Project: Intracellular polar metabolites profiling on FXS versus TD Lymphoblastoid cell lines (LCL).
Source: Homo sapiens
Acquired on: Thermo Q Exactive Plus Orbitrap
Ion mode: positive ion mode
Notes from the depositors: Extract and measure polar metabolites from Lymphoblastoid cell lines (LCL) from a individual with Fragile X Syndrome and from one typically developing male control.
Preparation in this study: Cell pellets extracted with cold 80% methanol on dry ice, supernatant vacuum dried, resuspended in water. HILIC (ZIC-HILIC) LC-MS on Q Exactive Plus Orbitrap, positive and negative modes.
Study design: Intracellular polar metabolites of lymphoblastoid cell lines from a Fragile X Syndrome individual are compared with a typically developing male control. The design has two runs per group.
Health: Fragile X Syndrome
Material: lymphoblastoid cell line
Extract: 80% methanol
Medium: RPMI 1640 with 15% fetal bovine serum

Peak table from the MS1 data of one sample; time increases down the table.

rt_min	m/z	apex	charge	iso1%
4.32	309.184	1.5e5	-	-
4.32	122.027	7.6e4	-	-
4.34	280.169	2.8e5	-	-
4.34	683.305	2.4e5	-	-
4.34	261.075	2.3e5	-	-
4.34	220.100	2.2e5	-	-
4.34	370.367	1.5e5	-	-
4.34	206.025	1.3e5	-	-
4.34	151.112	7.8e4	-	-
4.34	139.050	7.4e4	-	-
4.34	435.198	7.3e4	-	-
4.34	142.159	6.3e4	-	-
4.34	176.143	6.1e4	-	-
4.34	141.102	5.7e4	-	-
4.34	160.901	4.8e4	-	-
4.36	325.215	1.4e5	-	-
4.36	434.207	1.4e5	-	-
4.36	357.170	8.3e4	-	-
4.36	326.182	6.3e4	-	-
4.36	326.138	4.8e4	-	-
4.39	83.086	1.4e5	-	-
4.39	311.200	1.2e5	-	-
4.39	689.314	9.0e4	-	-
4.39	166.123	7.8e4	-	-
4.39	234.185	7.4e4	-	-
4.39	148.112	5.9e4	-	-
4.39	156.102	5.5e4	-	-
4.41	441.226	1.3e5	-	-
4.41	220.107	1.1e5	-	-
4.41	467.201	1.0e5	-	-
4.41	253.158	7.4e4	-	-
4.43	103.076	3.8e5	-	-
4.43	99.092	2.6e5	-	-
4.43	103.095	2.5e5	-	-
4.43	85.077	2.0e5	-	-
4.43	217.105	2.0e5	-	-
4.43	136.112	1.5e5	-	-
4.43	149.074	1.4e5	-	-
4.43	143.154	1.4e5	-	-
4.43	127.087	1.1e5	-	-
